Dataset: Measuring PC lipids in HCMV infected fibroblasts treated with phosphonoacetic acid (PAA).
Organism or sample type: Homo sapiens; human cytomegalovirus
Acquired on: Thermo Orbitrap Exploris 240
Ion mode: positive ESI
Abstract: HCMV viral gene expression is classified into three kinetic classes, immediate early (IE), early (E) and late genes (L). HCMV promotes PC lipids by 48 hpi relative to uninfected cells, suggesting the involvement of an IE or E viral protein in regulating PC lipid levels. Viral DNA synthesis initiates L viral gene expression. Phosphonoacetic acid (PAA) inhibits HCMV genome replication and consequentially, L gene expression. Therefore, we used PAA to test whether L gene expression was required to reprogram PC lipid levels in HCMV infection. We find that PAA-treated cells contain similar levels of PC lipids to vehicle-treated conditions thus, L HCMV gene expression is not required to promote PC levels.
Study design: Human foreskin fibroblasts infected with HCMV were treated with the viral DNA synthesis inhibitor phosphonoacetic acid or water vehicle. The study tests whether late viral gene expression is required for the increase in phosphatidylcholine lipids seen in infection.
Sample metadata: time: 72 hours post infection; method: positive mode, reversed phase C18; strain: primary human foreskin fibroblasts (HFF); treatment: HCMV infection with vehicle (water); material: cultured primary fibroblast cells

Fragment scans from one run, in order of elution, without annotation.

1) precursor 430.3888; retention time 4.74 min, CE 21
strong (>30%): 311.2941 430.3886
medium (5-30%): 98.9841 102.1367 158.9639 186.2295 208.0392 311.3153 360.0291 417.7832
weak (<5%): 66.0351 326.0226 328.2939

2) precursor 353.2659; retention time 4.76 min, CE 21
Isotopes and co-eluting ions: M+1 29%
strong (>30%): 353.2653
medium (5-30%): 53.0441 80.9480 310.1909 320.1637

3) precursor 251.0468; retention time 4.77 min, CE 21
strong (>30%): 251.0468
weak (<5%): 59.0491 69.0064 116.0598 221.0384 223.0754 237.2101

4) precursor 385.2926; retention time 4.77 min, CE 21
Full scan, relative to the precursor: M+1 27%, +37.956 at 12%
strong (>30%): 385.2924
weak (<5%): 94.9844 166.8588 202.0901 352.7396 378.4084

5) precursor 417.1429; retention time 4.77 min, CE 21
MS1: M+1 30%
strong (>30%): 291.0019 417.1430
medium (5-30%): 82.9451 161.0123 276.9865 309.0118 332.3170 382.7003

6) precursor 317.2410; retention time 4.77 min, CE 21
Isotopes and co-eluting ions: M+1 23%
strong (>30%): 102.1277
medium (5-30%): 56.9708 58.8929 153.1198 237.8369 246.7515

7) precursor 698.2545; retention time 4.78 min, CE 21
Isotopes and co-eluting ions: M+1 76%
strong (>30%): 203.0859 221.0846 239.0953 698.2571
medium (5-30%): 225.0430 276.8942 295.1030 299.0623 304.2329 369.1219 405.4981 511.0392 534.7693 681.2273

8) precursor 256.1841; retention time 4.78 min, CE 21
strong (>30%): 256.1844
medium (5-30%): 194.0089

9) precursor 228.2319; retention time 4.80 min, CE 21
strong (>30%): 228.2322
weak (<5%): 168.1753

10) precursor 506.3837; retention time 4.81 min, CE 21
strong (>30%): 365.3050
medium (5-30%): 96.0189 125.1091 135.9780 203.0714 211.9714 302.2767 382.2847 501.4694

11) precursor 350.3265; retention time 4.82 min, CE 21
strong (>30%): 203.0853
medium (5-30%): 84.9634 139.8656 174.0384 198.7718 200.1361 262.7168 326.7458 333.3006

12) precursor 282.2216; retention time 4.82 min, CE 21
strong (>30%): 282.2217
weak (<5%): 171.8100 200.2001 201.7653

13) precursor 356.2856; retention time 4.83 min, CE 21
strong (>30%): 356.2853
medium (5-30%): 158.9639 220.9349
weak (<5%): 68.0775 73.0467 90.9767 144.0947 196.8282 216.8389 285.0111

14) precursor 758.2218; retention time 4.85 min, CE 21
strong (>30%): 299.0618 758.2218
medium (5-30%): 149.0450 221.0846 281.0507 341.0189 355.0703 359.0287 415.0378 429.0894 503.1074
weak (<5%): 85.0996 225.0427 239.0952 288.7899 475.0060

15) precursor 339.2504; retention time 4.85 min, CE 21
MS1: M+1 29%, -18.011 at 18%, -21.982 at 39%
strong (>30%): 339.2506
weak (<5%): 53.0649 68.9820 165.0866 186.9354

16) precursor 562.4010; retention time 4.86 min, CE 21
strong (>30%): 88.1120
medium (5-30%): 63.0123 124.9529 202.0898 205.9923 379.0138 562.4036

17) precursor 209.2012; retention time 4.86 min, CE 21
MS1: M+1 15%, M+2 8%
strong (>30%): 209.2012
weak (<5%): 57.9030 67.0759 70.9012 83.9525 85.0926 96.0895 103.9710 149.0233 188.0313

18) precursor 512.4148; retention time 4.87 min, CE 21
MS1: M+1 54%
strong (>30%): 89.0596 104.1070 133.0861 258.1103 512.4153
medium (5-30%): 55.0369 109.8710 165.8696 175.9095 177.1122 327.2002 410.0338 480.3430

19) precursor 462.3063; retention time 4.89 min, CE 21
strong (>30%): 60.0808
medium (5-30%): 51.0209 54.9429 358.7891 395.0732 446.2224

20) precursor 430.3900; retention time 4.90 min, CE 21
strong (>30%): 158.9639 311.2943 430.3890
medium (5-30%): 64.9775 65.9533 73.0850 98.9843 208.9524 230.0317 342.0185 360.0274 414.7041

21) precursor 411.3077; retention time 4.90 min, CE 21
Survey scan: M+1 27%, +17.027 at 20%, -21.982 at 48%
strong (>30%): 411.3079
weak (<5%): 53.9027 103.0449 107.1385 221.7525 320.0128 354.3534 363.9517

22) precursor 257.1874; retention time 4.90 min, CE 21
strong (>30%): 257.1881
medium (5-30%): 203.0863

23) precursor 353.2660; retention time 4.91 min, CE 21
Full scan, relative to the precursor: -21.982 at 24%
strong (>30%): 353.2663
medium (5-30%): 80.9478 203.0859 289.7836
weak (<5%): 250.7849 274.0775

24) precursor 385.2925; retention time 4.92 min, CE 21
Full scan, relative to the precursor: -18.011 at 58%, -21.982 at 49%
strong (>30%): 203.0855 385.2928
medium (5-30%): 109.8826 124.9907 156.0568 201.0720 295.1853 307.9478 346.4306 367.3366

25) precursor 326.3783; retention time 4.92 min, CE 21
strong (>30%): 326.3783
medium (5-30%): 131.0000 168.2079 178.1121 213.1083 248.2867
weak (<5%): 85.0177

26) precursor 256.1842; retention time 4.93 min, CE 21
strong (>30%): 256.1845
medium (5-30%): 194.0095

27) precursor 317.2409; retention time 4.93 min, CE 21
strong (>30%): 102.1276
medium (5-30%): 103.8764 207.8687

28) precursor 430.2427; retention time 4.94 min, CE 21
strong (>30%): 158.9643 311.2942 430.2378
medium (5-30%): 60.0922 74.0591 98.1020 98.9843 145.1638 342.0165 360.0287

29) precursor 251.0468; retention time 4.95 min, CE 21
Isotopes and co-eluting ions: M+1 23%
strong (>30%): 251.0467
weak (<5%): 54.8997 80.0679 98.9843 173.8253 223.0755

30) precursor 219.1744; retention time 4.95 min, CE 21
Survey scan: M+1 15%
strong (>30%): 219.1742
weak (<5%): 210.1688

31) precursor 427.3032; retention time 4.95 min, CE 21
strong (>30%): 427.3033
weak (<5%): 148.0701 166.2040 211.1382 216.2578 318.8250 322.3160

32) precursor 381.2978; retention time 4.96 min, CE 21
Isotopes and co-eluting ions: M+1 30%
strong (>30%): 381.2977
medium (5-30%): 203.0852
weak (<5%): 56.0267 56.9289 83.9985 95.0574 119.8573 148.1026 319.3563

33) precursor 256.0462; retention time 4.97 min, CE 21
strong (>30%): 88.0757 194.0095 256.0463

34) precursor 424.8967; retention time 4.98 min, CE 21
strong (>30%): 158.9637 203.0852 424.8965
medium (5-30%): 78.9043 124.1236 133.0862 165.8021 239.1488 246.9579 261.1890 288.9222 357.2590 365.1927 372.8451 392.9170 407.3349

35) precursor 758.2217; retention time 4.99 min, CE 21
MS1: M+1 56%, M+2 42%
strong (>30%): 299.0615 758.2213
medium (5-30%): 149.0450 184.0732 225.0426 239.0945 281.0509 341.0178 355.0699 359.0286 415.0369 429.0876 503.1060
weak (<5%): 221.0841 252.1099 303.3381 344.9783 373.6928

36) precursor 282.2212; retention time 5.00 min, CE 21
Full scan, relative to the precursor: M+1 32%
strong (>30%): 282.2216
weak (<5%): 58.9986 62.9716 265.2533

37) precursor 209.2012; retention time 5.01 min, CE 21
strong (>30%): 209.2012
weak (<5%): 149.0233 167.9434 171.7980

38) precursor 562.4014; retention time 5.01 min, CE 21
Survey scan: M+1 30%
strong (>30%): 88.1121
medium (5-30%): 69.0005 203.0851 225.1637 562.4011
weak (<5%): 70.0629 93.9918 301.1129 320.0871 415.1571

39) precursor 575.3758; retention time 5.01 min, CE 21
strong (>30%): 575.3765
medium (5-30%): 184.0732
weak (<5%): 102.1277 122.8893 178.8175 295.2060 495.4559

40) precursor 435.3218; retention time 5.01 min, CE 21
strong (>30%): 132.8973 170.8046 189.1323 194.8707 208.0983 311.1348 354.3448 384.9217

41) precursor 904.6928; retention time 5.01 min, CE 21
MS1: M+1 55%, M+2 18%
strong (>30%): 117.0910 125.8489 173.1534 174.1570 239.0958 258.3145 269.8773 299.0621 355.0701 363.1115 366.7311 429.0887 430.0912 543.5401 605.7144 736.2100 803.0907 893.9886

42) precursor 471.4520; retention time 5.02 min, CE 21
strong (>30%): 88.1121 212.9292 232.1532 281.8727 311.2092

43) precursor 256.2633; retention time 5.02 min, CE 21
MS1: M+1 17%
strong (>30%): 256.2634
weak (<5%): 203.0851

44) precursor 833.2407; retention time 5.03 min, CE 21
strong (>30%): 188.1890 267.9521 299.0616 355.0705 356.0719 357.0666 362.1536 530.1233 556.8964 564.7215 565.6071 742.8815

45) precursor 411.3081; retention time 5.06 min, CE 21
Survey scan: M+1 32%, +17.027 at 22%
strong (>30%): 411.3081
weak (<5%): 71.9032 117.0253 118.1230 292.7849

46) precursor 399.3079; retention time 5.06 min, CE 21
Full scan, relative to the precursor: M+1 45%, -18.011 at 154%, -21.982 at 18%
strong (>30%): 399.3074
weak (<5%): 80.9478 199.0715 265.9681 340.3089

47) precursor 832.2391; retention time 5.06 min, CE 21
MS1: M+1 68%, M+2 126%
strong (>30%): 355.0700 832.2402
medium (5-30%): 149.0454 221.0845 239.0950 281.0516 299.0620 303.0331 415.0354 429.0879
weak (<5%): 489.0587

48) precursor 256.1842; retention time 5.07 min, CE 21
strong (>30%): 256.1844
medium (5-30%): 88.0757

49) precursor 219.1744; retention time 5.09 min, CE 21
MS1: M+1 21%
strong (>30%): 219.1743
medium (5-30%): 203.0854

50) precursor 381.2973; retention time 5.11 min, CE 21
strong (>30%): 381.2982
weak (<5%): 56.9800 99.0352 304.0459 337.8271

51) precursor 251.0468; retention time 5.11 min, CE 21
strong (>30%): 251.0467
medium (5-30%): 203.0855
weak (<5%): 50.0635 86.9821 114.9568 119.0008 159.8058 234.2965 243.0553

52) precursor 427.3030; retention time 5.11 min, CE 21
strong (>30%): 427.3050
medium (5-30%): 157.0249 381.2845

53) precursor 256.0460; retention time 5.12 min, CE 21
strong (>30%): 88.0756 256.0457

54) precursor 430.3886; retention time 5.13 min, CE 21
strong (>30%): 158.9640 311.2944 430.3889
medium (5-30%): 64.9774 70.0189 86.0115 98.9843 109.1457 139.9065 164.1303 184.0136 360.0294

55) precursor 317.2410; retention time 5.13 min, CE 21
strong (>30%): 102.1277 203.0858
medium (5-30%): 234.9458 257.2486 266.3237 285.2979

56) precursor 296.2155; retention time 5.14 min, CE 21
strong (>30%): 207.1855 296.2154
medium (5-30%): 125.1073

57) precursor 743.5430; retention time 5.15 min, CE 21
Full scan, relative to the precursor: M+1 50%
strong (>30%): 413.2661
medium (5-30%): 301.1416 413.2125
weak (<5%): 81.0495 154.1884 582.9134

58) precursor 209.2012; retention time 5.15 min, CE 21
strong (>30%): 209.2011
weak (<5%): 112.1157 149.0234 181.8951 202.0681

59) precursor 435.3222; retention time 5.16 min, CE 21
strong (>30%): 98.9844 106.0954 135.1285 205.7688 213.2153 329.1192 406.1826 408.6582

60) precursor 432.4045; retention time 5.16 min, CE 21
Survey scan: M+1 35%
strong (>30%): 98.9842 203.0849
medium (5-30%): 81.9607 119.0307 147.0296 153.1524

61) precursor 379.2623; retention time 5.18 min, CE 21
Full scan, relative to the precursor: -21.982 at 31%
strong (>30%): 379.2609
weak (<5%): 60.9639 188.8469 195.8353

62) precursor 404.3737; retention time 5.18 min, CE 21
strong (>30%): 55.1703 56.3026 59.5036 68.8765 75.7842 106.6458 118.7403 164.3966 240.8059 250.0316

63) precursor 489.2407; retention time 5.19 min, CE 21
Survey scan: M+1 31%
strong (>30%): 353.2661 377.1881
medium (5-30%): 53.0312 85.1036 120.1035 132.0993 140.0514 366.8521 400.9861 432.9872 433.2509

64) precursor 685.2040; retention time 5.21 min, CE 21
strong (>30%): 685.2025
medium (5-30%): 73.0468 76.0774 83.9041 238.0255 341.0160 342.0184 353.2663 354.2705 355.0696 356.0697 359.0280 360.0299 373.0709 389.7136 429.0876 430.0880
weak (<5%): 380.7341

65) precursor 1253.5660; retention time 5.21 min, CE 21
strong (>30%): 130.9774 132.9077 658.7844 662.8657

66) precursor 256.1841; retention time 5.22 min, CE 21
strong (>30%): 256.1844
medium (5-30%): 88.0757 194.0094

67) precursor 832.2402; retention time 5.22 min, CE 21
strong (>30%): 355.0699 832.2382
medium (5-30%): 128.8952 149.0450 166.8374 184.0735 221.0842 239.0945 281.0519 292.1241 295.1045 299.0623 332.7115 359.0283 415.0393 429.0894 717.4861

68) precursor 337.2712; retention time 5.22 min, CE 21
strong (>30%): 337.2721
weak (<5%): 64.0616 224.8270 286.3172

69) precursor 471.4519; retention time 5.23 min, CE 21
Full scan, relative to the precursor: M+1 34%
strong (>30%): 88.1122 461.3556
medium (5-30%): 61.9337 66.0847 141.0643 164.1946 200.0642 370.8553

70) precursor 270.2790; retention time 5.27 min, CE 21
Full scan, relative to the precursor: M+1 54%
strong (>30%): 270.2791
weak (<5%): 52.8576 53.6406 58.3526 65.6840 69.3608 79.2682 79.4650 80.2692 125.4398

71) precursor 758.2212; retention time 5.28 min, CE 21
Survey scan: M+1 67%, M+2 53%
strong (>30%): 758.2211
medium (5-30%): 149.0449 203.0852 221.0840 281.0497 299.0612 341.0175 355.0703 359.0284 415.0364 429.0881 503.1060
weak (<5%): 167.0551 184.0733 225.0434 239.0945 475.0021 550.5820

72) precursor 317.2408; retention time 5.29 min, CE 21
strong (>30%): 102.1276
medium (5-30%): 128.1359 269.1462 285.2987 299.1633

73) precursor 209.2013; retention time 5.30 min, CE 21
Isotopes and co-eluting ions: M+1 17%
strong (>30%): 209.2011
weak (<5%): 149.0234 167.0341

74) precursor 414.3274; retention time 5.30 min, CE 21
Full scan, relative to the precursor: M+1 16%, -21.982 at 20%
strong (>30%): 414.3268
weak (<5%): 189.0161 203.0850 301.1405 302.1445
